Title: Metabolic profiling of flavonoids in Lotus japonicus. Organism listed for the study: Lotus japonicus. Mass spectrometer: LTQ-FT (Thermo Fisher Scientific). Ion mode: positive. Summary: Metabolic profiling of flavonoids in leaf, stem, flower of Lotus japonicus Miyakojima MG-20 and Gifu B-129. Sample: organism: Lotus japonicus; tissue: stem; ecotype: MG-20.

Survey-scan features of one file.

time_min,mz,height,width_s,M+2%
24.93,1126.6432,1.7e4,5,-
24.94,593.1974,3.4e4,10,-
24.97,266.2323,3.1e4,4,-
25.01,379.0393,1.6e4,4,-
25.03,378.0349,4.4e4,12,-
25.03,249.2058,3.5e4,8,-
25.07,559.3617,1.7e4,23,-
25.08,266.2323,3.1e4,4,-
25.14,266.2323,3.1e4,4,-
25.14,550.8481,1.7e4,18,-
25.15,563.3487,1.6e4,4,-
25.16,930.2436,1.3e4,8,-
25.17,380.0319,5.0e4,3,-
25.19,562.8425,1.4e4,16,-
25.21,378.0349,4.9e4,8,-
25.22,260.1140,4.6e4,5,-
25.22,249.2058,3.8e4,10,-
25.22,1101.6549,2.1e4,4,-
25.22,550.8471,1.8e4,5,-
25.23,277.1389,3.4e4,3,-
25.24,266.2324,3.3e4,8,-
25.24,271.1878,1.9e4,8,-
25.25,411.0894,2.1e4,9,-
25.29,406.1341,5.4e4,10,-
25.29,260.1115,7.6e4,3,-
25.29,377.0396,4.5e4,3,-
25.29,1140.6136,1.8e4,2,-
25.35,397.0737,6.1e4,5,-
25.38,378.0349,5.7e4,14,-
25.38,609.2683,1.5e4,9,-
25.39,277.1374,4.1e4,3,-
25.39,480.9819,1.6e4,3,-
25.39,376.0379,5.1e4,16,-
25.39,266.2324,3.2e4,10,-
25.39,811.0897,1.7e4,7,-
25.41,397.0738,6.9e4,5,-
25.41,983.3642,2.1e4,9,-
25.41,787.1231,2.0e4,8,-
25.41,817.9884,1.4e4,33,-
25.43,771.1583,3.8e4,7,-
25.44,250.2108,3.6e4,3,-
25.44,540.6153,3.2e4,3,-
25.47,397.0739,5.5e4,4,-
25.47,374.5573,1.4e4,97,-
25.49,249.2058,3.7e4,9,-
25.51,271.1877,2.2e4,7,-
25.54,811.9190,1.5e4,19,-
25.54,363.1391,1.5e4,5,-
25.55,551.3513,3.2e4,169,-
25.55,562.8429,1.7e4,46,-
25.57,266.2323,3.5e4,4,-
25.58,271.1878,1.7e4,9,-
25.60,550.8480,2.0e4,38,-
25.60,718.2912,1.9e4,9,-
25.61,363.1396,3.7e4,9,-
25.61,935.4023,3.4e4,10,-
25.61,559.3615,1.8e4,23,-
25.62,1102.4550,6.3e4,4,-
25.62,935.8697,1.7e4,2,-
25.63,266.2324,3.5e4,8,-
25.66,1121.7310,1.4e4,63,-
25.69,376.0379,5.6e4,21,-
25.71,1119.6837,1.5e4,8,-
25.72,380.0319,5.8e4,3,-
25.72,249.2058,3.7e4,10,-
25.75,480.9816,1.8e4,4,-
25.75,1101.6551,2.2e4,9,-
25.75,559.3617,2.0e4,70,-
25.77,378.0348,4.2e4,5,-
25.78,420.1504,1.7e4,5,-
25.85,249.2058,3.5e4,4,-
25.88,930.2434,2.4e4,8,-
25.89,480.9857,2.1e4,3,-
25.90,266.2323,3.7e4,7,-
25.91,376.0377,5.1e4,4,-
25.91,378.0349,4.8e4,9,-
25.94,540.6126,1.5e4,8,-
25.94,249.2058,3.4e4,4,-
25.96,916.2279,2.2e4,9,-
25.97,610.2679,3.4e4,6,-
25.97,551.3454,3.0e4,4,-
25.98,305.1395,1.3e4,4,-
25.99,249.2057,3.6e4,3,-
26.04,266.2324,3.3e4,19,-
26.07,249.2058,3.7e4,5,-
26.08,378.0349,4.9e4,17,-
26.08,271.1877,2.1e4,6,-
26.08,344.2276,1.4e4,7,-
26.09,573.2503,2.7e4,8,-
26.12,568.2961,5.0e4,8,-
26.12,260.1148,6.4e4,3,-
26.13,249.2058,3.3e4,8,-
26.15,1118.6794,1.9e4,9,-
26.15,1102.6585,1.6e4,11,-
26.15,304.6405,1.4e4,27,-
26.16,271.1877,1.8e4,13,-
26.18,550.8481,2.0e4,25,-
26.20,816.9648,1.7e4,5,-
26.22,480.9810,2.4e4,3,-
26.29,930.2436,6.5e4,8,12
26.30,260.1107,6.9e4,3,-
26.30,266.2324,3.9e4,8,-
26.32,378.0349,4.9e4,12,-
26.32,609.2686,1.4e4,8,-
26.35,249.2059,3.7e4,13,-
26.38,266.2324,3.5e4,5,-
26.41,1102.6579,1.4e4,7,-
26.44,550.8481,1.9e4,23,-
26.44,1119.6837,1.5e4,4,-
26.48,266.2323,3.6e4,4,-
26.48,271.1877,1.7e4,4,-
26.51,249.2059,3.5e4,8,-
26.53,478.9852,1.9e4,6,-
26.57,271.1877,1.9e4,5,-
26.62,1118.6793,1.6e4,5,-
26.63,378.0349,4.9e4,18,-
26.65,249.2058,3.7e4,4,-
26.65,266.2323,3.3e4,6,-
26.65,476.1760,1.7e4,9,-
26.66,363.1395,4.3e4,5,-
26.66,828.2551,1.5e4,7,-
26.67,380.0327,5.1e4,3,-
26.68,376.0379,4.9e4,25,-
26.68,359.1326,1.6e4,4,-
26.68,381.1147,1.4e4,5,-
26.69,816.9616,1.9e4,3,-
26.69,551.8445,1.4e4,3,-
26.70,377.0409,4.0e4,3,-
26.71,363.1395,5.8e4,3,-
26.71,368.0950,1.6e4,11,-
26.73,266.2324,3.8e4,3,-
26.73,739.2415,2.2e4,6,-
26.74,359.1334,2.9e4,7,-
26.77,381.1173,8.0e4,3,-
26.77,1109.6589,1.7e4,6,-
26.77,249.2058,3.6e4,8,-
26.82,464.1397,1.5e4,8,-
26.83,1126.6345,3.3e4,6,-
26.83,501.1259,1.4e4,8,-
26.85,1102.6587,1.7e4,5,-
26.87,376.0379,5.0e4,12,-
26.88,1139.6057,2.7e4,2,-
26.88,850.3698,6.3e4,9,-
26.88,855.3250,5.6e4,9,-
26.88,266.2323,3.4e4,3,-
26.88,217.1009,2.4e4,9,-
26.88,271.1878,1.6e4,3,-
26.90,455.1312,2.1e4,11,-
26.90,550.8479,2.0e4,14,-
26.90,374.5582,1.3e4,174,-
26.91,1025.4487,2.2e4,10,-
26.91,380.0319,1.5e4,9,-
26.93,562.8420,1.5e4,6,-
26.96,376.0378,5.3e4,7,-
26.97,610.2654,6.8e4,4,-
26.98,266.2324,4.0e4,7,-
26.98,550.8479,1.9e4,7,-
26.98,271.1878,1.8e4,9,-
27.05,380.0324,3.6e4,9,-
27.06,266.2324,3.9e4,8,-
27.06,559.3609,1.6e4,8,-
27.08,1139.5971,3.2e4,3,-
27.10,570.3351,1.4e4,5,-
27.10,378.0348,5.2e4,4,-
27.12,741.2230,7.5e4,8,-
27.12,763.2052,1.6e4,8,-
27.13,277.1386,2.8e4,3,-
27.13,642.2211,3.1e4,8,-
27.13,550.8480,2.0e4,20,-
27.14,1140.6155,1.6e4,5,-
27.15,1102.6585,1.5e4,9,-
27.19,379.0405,3.1e4,3,-
27.19,480.9815,2.0e4,4,-
27.20,378.0348,4.8e4,5,-
27.20,249.2059,3.8e4,7,-
27.21,810.3908,7.2e4,4,-
27.21,540.9453,2.5e4,3,-
27.24,271.1878,2.0e4,5,-
27.27,816.9572,1.7e4,3,-
27.31,266.2324,3.8e4,26,-
27.32,271.1877,2.0e4,4,-
27.32,562.8431,1.6e4,90,-
27.34,344.1335,2.8e4,4,-
27.40,420.2226,1.6e4,9,-
27.41,814.9678,1.9e4,4,-
27.43,349.0892,1.8e4,8,-
27.45,249.2058,3.6e4,7,-
27.45,734.1265,2.0e4,7,-
27.46,378.0349,4.9e4,16,-
27.46,347.1157,1.6e4,6,-
27.46,411.1371,1.5e4,9,-
27.48,369.0979,1.7e4,6,-
27.49,364.1429,6.0e4,5,-
27.49,689.2397,1.5e4,7,-
27.52,722.1752,2.6e4,7,-
27.52,376.0379,6.0e4,31,-
27.52,756.1322,2.7e4,11,-
27.52,449.0532,1.7e4,16,-
27.52,597.1814,1.6e4,10,-
27.53,545.6265,2.1e4,5,-
27.54,708.2456,6.8e4,9,-
27.54,745.1384,5.8e4,11,-
27.54,594.1663,5.7e4,9,-
27.54,384.0690,3.2e4,9,-
27.54,735.1831,2.7e4,11,-
27.54,882.7450,2.4e4,7,-
27.54,550.8482,2.3e4,27,-
27.54,369.0982,2.3e4,4,-
27.54,718.1788,2.1e4,8,-
27.54,559.3618,2.0e4,97,-
27.54,811.9188,1.9e4,11,-
27.54,1074.2710,1.7e4,7,-
27.54,722.6774,1.6e4,6,-
27.54,954.3862,1.4e4,8,-
27.54,365.0863,1.4e4,6,-
27.55,1126.6499,4.8e4,4,-
27.55,1127.6873,1.5e4,5,-
27.56,710.1923,6.4e4,8,-
27.56,757.1271,4.7e4,8,-
27.56,744.1304,2.5e4,9,-
27.56,691.2189,2.3e4,8,-
27.56,715.1769,1.7e4,9,-
27.57,755.1081,6.1e4,4,-
27.57,378.0349,5.5e4,14,-
27.57,729.1657,4.0e4,11,-
27.57,537.6395,3.2e4,7,-
27.57,249.2058,3.1e4,5,-
27.57,1101.6554,2.3e4,5,-
27.59,709.2492,2.3e4,8,-
27.59,365.0866,1.4e4,7,-
27.60,266.2324,3.1e4,6,-
27.60,566.1712,1.3e4,8,-
27.61,814.9636,1.9e4,3,-
27.62,271.1877,1.6e4,5,-
27.63,730.1689,1.7e4,10,-
27.65,249.2057,2.8e4,4,-
27.65,380.0318,1.5e4,3,-
27.65,559.8636,1.4e4,80,-
27.67,381.0350,2.7e4,5,-
27.68,271.1877,1.7e4,6,-
27.70,376.0379,6.1e4,16,-
27.70,919.2705,2.9e4,9,-
27.71,1140.6151,2.4e4,4,-
27.71,632.2174,1.7e4,6,-
27.71,266.2324,3.2e4,7,-
27.73,381.1323,3.7e4,7,-
27.73,642.2212,2.3e4,17,-
27.73,920.2742,1.6e4,8,-
27.74,773.2129,8.7e4,9,-
27.76,378.0348,4.5e4,5,-
27.76,795.1947,1.8e4,8,-
27.76,506.1865,1.6e4,7,-
27.78,363.1398,2.8e4,4,-
27.79,249.2058,3.5e4,7,-
27.79,271.1878,1.8e4,9,-
27.81,386.0877,1.6e4,14,-
27.81,370.1701,1.4e4,6,-
27.84,481.1315,8.4e4,10,-
27.85,971.2104,3.1e4,7,-
27.85,1067.4225,2.2e4,9,-
27.85,980.2087,1.7e4,8,-
27.87,939.2741,6.0e4,8,-
27.87,238.0881,3.4e4,9,-
27.87,955.2375,2.9e4,8,-
27.87,467.1599,1.7e4,8,-
27.87,497.1053,1.6e4,10,-
27.87,707.1943,1.5e4,6,-
27.89,979.2048,4.2e4,8,-
27.89,981.2009,2.7e4,8,60
27.89,1101.6550,2.2e4,6,-
27.89,562.0895,1.7e4,13,-
27.89,381.1323,1.4e4,3,-
27.89,561.8317,3.4e4,82,-
27.89,1140.6046,2.2e4,6,-
27.89,551.8537,1.4e4,9,-
27.90,378.0349,5.0e4,11,-
27.90,900.2330,2.3e4,8,-
27.90,370.1706,2.3e4,8,-
27.90,550.8481,1.8e4,18,-
27.91,478.1218,2.0e4,7,-
27.92,266.2324,3.2e4,9,-
27.93,810.3878,5.1e4,3,-
27.93,856.3434,2.0e4,8,-
27.95,249.2059,3.6e4,9,-
27.96,398.2019,3.4e4,9,-
27.96,271.1878,2.1e4,18,-
27.99,377.0425,4.8e4,3,-
27.99,363.1406,1.6e4,3,-
28.02,260.1119,5.2e4,3,-
28.02,540.6116,1.6e4,8,-
28.03,266.2324,3.3e4,9,-
28.05,411.1992,3.2e4,8,-
28.07,562.8355,1.8e4,4,-
28.07,378.0348,4.5e4,3,-
28.08,260.1109,4.5e4,3,-
28.09,389.2168,4.6e4,9,-
28.11,1140.6169,3.8e4,3,-
28.13,914.2488,5.7e4,8,-
28.13,249.2058,3.4e4,7,-
28.13,266.2324,3.3e4,6,-
28.14,914.2219,2.7e4,3,-
28.17,915.2520,2.6e4,8,-
28.17,944.2595,2.3e4,9,-
28.18,378.0349,5.0e4,9,-
28.21,266.2323,3.6e4,5,-
28.23,1118.6796,1.8e4,4,-
28.25,304.6407,1.4e4,8,-
28.26,249.2058,3.6e4,13,-
28.28,380.0320,1.9e4,49,-
28.28,235.1802,1.4e4,4,-
28.29,1139.6025,3.9e4,7,-
28.29,562.3335,2.2e4,191,-
28.30,1134.9304,2.4e4,4,-
28.32,250.2086,2.8e4,3,-
28.32,282.1557,2.5e4,3,-
28.34,378.0349,5.2e4,12,-
28.35,271.1877,1.7e4,4,-
28.37,266.2324,3.6e4,11,-
28.39,550.8479,2.1e4,26,-
28.40,1134.6747,5.6e4,3,-
28.40,249.2058,3.8e4,9,-
28.40,1135.0577,1.9e4,6,-
28.44,1296.3420,6.0e4,3,-
28.45,1134.3056,2.6e4,8,-
28.46,1140.6113,4.0e4,3,-
28.46,1134.4313,4.3e4,18,-
28.47,1008.3818,1.3e4,5,-
28.48,266.2324,3.4e4,8,-
28.48,271.1878,1.7e4,6,-
28.50,1296.2055,1.9e4,16,-
28.51,1296.7777,2.8e4,15,-
28.51,1296.0615,1.5e4,9,-
28.53,378.0348,4.9e4,4,-
28.53,1134.1801,1.9e4,6,-
28.54,1135.1841,2.3e4,7,-
28.54,1141.6185,1.9e4,5,-
28.54,1296.4920,4.3e4,14,-
28.56,562.8432,1.4e4,16,-
28.57,249.2058,4.1e4,8,-
28.57,1296.6356,3.8e4,13,-
28.57,1008.8288,2.3e4,6,-
28.57,611.1604,1.4e4,7,-
28.58,1134.5557,5.7e4,17,-
28.59,1134.8065,4.0e4,21,-
28.59,1008.6063,2.0e4,15,-
28.60,422.1949,4.7e4,5,-
28.60,1296.9223,2.5e4,4,-
28.60,480.9826,2.0e4,2,-
28.61,506.1866,4.0e4,9,-
28.61,377.0419,4.1e4,3,-
28.61,480.9838,2.0e4,2,-
28.61,551.3435,2.0e4,3,-
28.65,1134.9241,8.5e4,4,-
28.65,271.1879,1.8e4,6,-
28.65,1008.3833,1.4e4,6,-
28.66,1008.4975,4.2e4,5,-
28.67,378.0349,5.4e4,8,-
28.67,511.1417,1.5e4,9,-
28.68,1135.0549,3.0e4,16,-
28.68,249.2058,3.3e4,3,-
28.68,1008.7179,1.9e4,17,-
28.70,815.9909,1.6e4,8,-
28.71,611.2896,3.6e4,3,-
28.71,1008.8300,2.1e4,5,-
28.71,534.0454,1.7e4,19,-
28.71,491.2121,1.7e4,9,-
28.71,930.8074,1.5e4,5,-
28.72,540.6122,4.3e4,3,-
28.73,258.0969,5.6e4,6,-
28.73,999.2069,2.2e4,17,-
28.75,550.8479,2.3e4,14,-
28.75,784.1140,2.2e4,16,-
28.75,1104.7047,1.9e4,41,-
28.76,620.1391,3.2e4,13,-
28.76,249.2059,3.1e4,9,-
28.76,787.1056,1.9e4,16,-
28.76,765.1612,1.8e4,15,-
28.77,501.1079,4.7e4,3,-
28.77,1164.8250,4.5e4,3,-
28.78,378.0349,7.5e4,6,-
28.78,376.0379,7.2e4,37,-
28.78,783.1106,5.7e4,16,-
28.78,304.0789,2.6e4,6,-
28.78,544.0503,1.4e4,6,-
28.79,500.1073,8.7e4,15,-
28.79,241.0706,8.5e4,13,-
28.79,775.1163,6.6e4,15,-
28.79,498.1605,4.2e4,13,-
28.79,760.1474,4.1e4,18,-
28.79,545.0443,3.5e4,16,-
28.79,785.1068,3.5e4,15,-
28.79,282.0966,1.8e4,3,-
28.79,380.5770,1.7e4,9,-
28.79,481.1339,1.7e4,7,-
28.79,628.1983,1.6e4,13,-
28.79,279.0264,1.4e4,4,-
28.79,931.0953,1.4e4,6,-
28.80,547.0448,6.3e4,3,-
28.81,503.1158,7.1e4,14,-
28.81,263.0524,6.2e4,9,-
